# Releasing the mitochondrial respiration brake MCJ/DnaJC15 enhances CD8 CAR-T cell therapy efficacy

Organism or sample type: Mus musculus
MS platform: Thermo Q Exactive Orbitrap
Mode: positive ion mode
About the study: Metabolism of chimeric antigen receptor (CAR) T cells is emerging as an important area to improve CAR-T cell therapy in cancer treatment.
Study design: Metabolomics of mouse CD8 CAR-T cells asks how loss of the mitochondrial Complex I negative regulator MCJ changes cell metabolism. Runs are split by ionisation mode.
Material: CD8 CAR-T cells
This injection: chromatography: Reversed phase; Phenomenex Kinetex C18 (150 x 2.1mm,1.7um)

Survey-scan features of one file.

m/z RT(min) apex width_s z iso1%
99.512 1.23 9.5e5 3 - -
154.990 1.23 5.5e5 33 1 4
158.006 1.23 1.2e5 2 - -
209.981 1.23 6.7e4 34 - -
112.520 1.23 4.3e4 2 - -
130.967 1.24 3.3e5 56 - -
167.013 1.24 2.5e5 49 - -
282.910 1.24 4.5e4 35 - -
146.039 1.24 6.8e4 39 - -
328.974 1.25 4.7e4 5 - -
90.028 1.25 4.6e4 22 - -
68.994 1.25 1.6e5 34 - -
99.512 1.26 9.4e5 3 - -
355.612 1.26 8.6e4 4 - -
180.990 1.26 8.3e4 44 - -
102.034 1.26 1.1e6 22 - -
131.974 1.26 1.7e5 37 - -
109.023 1.26 1.3e5 29 - -
104.542 1.26 5.4e4 16 - -
386.121 1.26 4.0e4 3 - -
224.957 1.27 4.6e4 39 - -
343.605 1.27 1.3e5 23 - -
74.032 1.27 5.4e4 2 - -
273.097 1.27 4.5e4 25 - -
99.034 1.27 4.1e4 14 - -
247.129 1.28 3.8e4 3 - -
82.537 1.29 1.0e6 59 - -
199.997 1.29 3.1e5 42 - -
90.009 1.29 2.9e5 33 - -
85.065 1.29 3.8e4 7 - -
204.089 1.29 3.7e4 10 - -
147.031 1.30 8.2e4 38 - -
125.986 1.30 5.3e5 45 - -
367.150 1.30 9.0e4 3 - -
157.999 1.30 6.0e4 22 - -
349.609 1.30 1.1e5 40 - -
157.999 1.31 4.9e4 3 - -
112.520 1.31 4.2e4 2 - -
335.933 1.31 4.2e4 14 - -
183.988 1.33 7.9e4 37 - -
155.107 1.33 6.4e4 64 - -
88.509 1.34 2.7e5 39 - -
337.602 1.34 1.2e5 14 - -
281.248 1.34 4.0e4 66 - -
111.020 1.34 8.5e5 12 - -
99.512 1.35 9.0e5 1 - -
205.029 1.35 5.5e4 3 - -
159.969 1.35 3.1e5 45 - -
143.997 1.35 1.1e5 61 - -
99.044 1.35 7.7e4 12 - -
249.939 1.35 7.2e4 29 - -
247.943 1.36 1.2e5 35 - -
112.528 1.36 6.0e4 39 - -
179.029 1.36 5.6e4 3 - -
113.964 1.36 1.1e6 45 1 3
99.512 1.36 1.0e6 5 - -
99.014 1.36 2.8e5 14 - -
82.022 1.36 1.3e5 34 - -
70.013 1.37 8.3e5 55 - -
158.005 1.37 1.2e5 1 - -
181.986 1.37 8.8e4 29 - -
104.009 1.37 6.0e4 33 - -
110.522 1.38 1.9e5 30 - -
71.029 1.38 5.3e4 11 - -
102.553 1.38 4.4e4 3 - -
118.528 1.39 2.4e5 36 - -
84.081 1.39 1.5e5 9 - -
73.532 1.39 4.9e5 51 - -
139.982 1.39 7.2e4 53 - -
97.515 1.40 2.7e5 42 - -
150.014 1.40 9.3e5 52 - -
142.962 1.40 4.3e4 23 - -
132.004 1.41 8.6e5 42 - -
233.967 1.41 6.3e4 26 - -
120.081 1.42 9.6e5 3 1 8
209.092 1.42 8.0e4 3 - -
149.060 1.42 6.2e4 4 - -
151.035 1.42 1.7e5 57 - -
139.963 1.42 8.3e4 42 - -
157.084 1.43 8.0e4 2 - -
83.536 1.43 1.3e5 52 - -
380.149 1.43 6.9e4 3 - -
94.547 1.43 3.7e4 26 - -
99.512 1.44 9.8e5 5 - -
271.227 1.44 1.0e5 76 - -
84.960 1.44 4.5e4 6 - -
181.996 1.44 3.8e4 30 - -
99.531 1.45 3.0e5 56 - -
163.046 1.45 3.9e4 33 - -
143.034 1.46 5.3e4 25 - -
223.013 1.46 4.9e4 34 - -
235.039 1.46 4.9e4 3 - -
157.999 1.48 5.4e4 4 - -
157.999 1.48 3.9e4 2 - -
237.087 1.48 8.4e4 3 - -
83.039 1.48 4.5e4 15 - -
202.078 1.49 7.8e5 3 - -
128.019 1.49 4.8e4 55 - -
158.005 1.51 1.1e5 1 - -
157.998 1.51 4.1e4 5 - -
97.992 1.52 4.9e4 46 - -
158.007 1.52 4.9e4 14 - -
185.983 1.52 4.8e4 48 - -
157.999 1.52 4.0e4 2 - -
323.926 1.53 4.1e4 8 - -
346.933 1.53 3.9e4 3 - -
110.020 1.54 9.4e5 3 - -
190.993 1.54 4.4e4 49 - -
236.939 1.54 1.3e5 49 - -
257.968 1.55 1.1e5 45 - -
110.522 1.56 8.0e4 2 - -
219.134 1.56 4.0e4 2 - -
157.999 1.57 4.0e4 6 - -
342.131 1.61 4.7e4 3 - -
202.078 1.61 8.0e5 6 - -
158.005 1.62 8.7e4 1 - -
275.889 1.62 3.9e4 34 - -
100.076 1.62 2.1e5 50 - -
202.078 1.63 8.0e5 4 - -
234.079 1.65 2.9e5 4 1 11
176.972 1.66 3.6e5 58 - -
361.222 1.66 1.3e5 85 - -
110.522 1.67 7.6e4 3 - -
161.970 1.67 3.9e4 59 - -
99.512 1.68 1.1e6 6 - -
254.949 1.69 5.4e4 26 - -
199.180 1.69 5.3e4 64 - -
303.884 1.69 7.9e4 27 - -
204.967 1.69 7.2e4 51 - -
186.956 1.70 9.6e5 38 - -
240.181 1.70 4.0e5 2 1 10
194.118 1.70 2.2e5 2 - -
212.149 1.70 7.8e4 2 - -
124.039 1.70 5.1e4 41 - -
340.116 1.70 2.2e5 2 1 13
210.112 1.71 6.7e4 2 - -
227.983 1.71 6.1e4 19 - -
209.102 1.71 4.8e4 2 - -
220.118 1.71 5.7e5 2 1 10
549.078 1.71 4.9e5 1 2 35
149.956 1.71 9.4e4 14 - -
231.084 1.71 8.8e4 2 - -
242.100 1.71 6.9e4 2 - -
312.132 1.72 3.5e5 1 3 47
206.139 1.72 2.2e5 2 - -
200.603 1.72 1.3e5 1 2 19
228.121 1.72 1.2e5 2 - -
436.138 1.72 9.5e4 1 - -
203.139 1.72 7.6e4 2 - -
173.078 1.72 6.0e4 2 - -
233.150 1.72 5.2e4 1 - -
384.115 1.72 4.9e4 1 - -
189.123 1.72 4.3e4 1 - -
382.217 1.72 1.0e6 1 3 60
572.822 1.72 1.2e5 1 2 53
110.522 1.72 9.5e4 3 - -
496.240 1.72 8.3e4 1 - -
280.157 1.72 6.7e4 1 - -
187.094 1.72 6.2e4 2 - -
396.544 1.73 1.9e5 1 - -
358.126 1.73 2.2e5 1 - -
325.089 1.73 1.0e5 1 - -
243.183 1.73 1.0e5 1 - -
277.126 1.73 4.6e4 1 - -
342.131 1.74 6.4e5 1 1 12
440.238 1.74 4.3e5 1 3 81
712.220 1.74 3.3e5 2 - -
712.507 1.74 2.5e5 2 - -
247.129 1.74 1.3e5 1 - -
290.412 1.74 6.5e4 1 - -
395.192 1.74 6.3e4 1 - -
439.676 1.74 6.0e4 1 - -
470.179 1.74 3.8e4 2 - -
710.365 1.74 9.5e5 1 - -
621.319 1.74 9.0e5 1 - -
621.444 1.74 8.1e5 1 - -
709.649 1.74 7.0e5 1 1 45
621.570 1.74 6.0e5 1 - -
621.194 1.74 5.9e5 1 2 71
710.508 1.74 5.7e5 1 - -
827.756 1.74 5.4e5 1 1 69
712.363 1.74 3.1e5 2 - -
712.077 1.74 2.3e5 2 - -
621.820 1.74 2.2e5 1 - -
712.650 1.74 1.8e5 2 - -
830.589 1.74 1.7e5 2 3 127
623.444 1.74 1.6e5 1 - -
78.882 1.74 1.2e5 1 - -
623.319 1.74 1.2e5 2 - -
621.946 1.74 1.1e5 2 - -
78.898 1.74 1.1e5 1 - -
623.569 1.74 1.0e5 2 - -
830.422 1.74 9.7e4 2 3 231
623.193 1.74 9.5e4 2 2 61
446.552 1.74 9.2e4 1 - -
712.793 1.74 8.8e4 2 - -
92.011 1.74 8.8e4 1 - -
78.866 1.74 8.5e4 1 - -
78.914 1.74 8.3e4 1 - -
92.029 1.74 7.7e4 1 - -
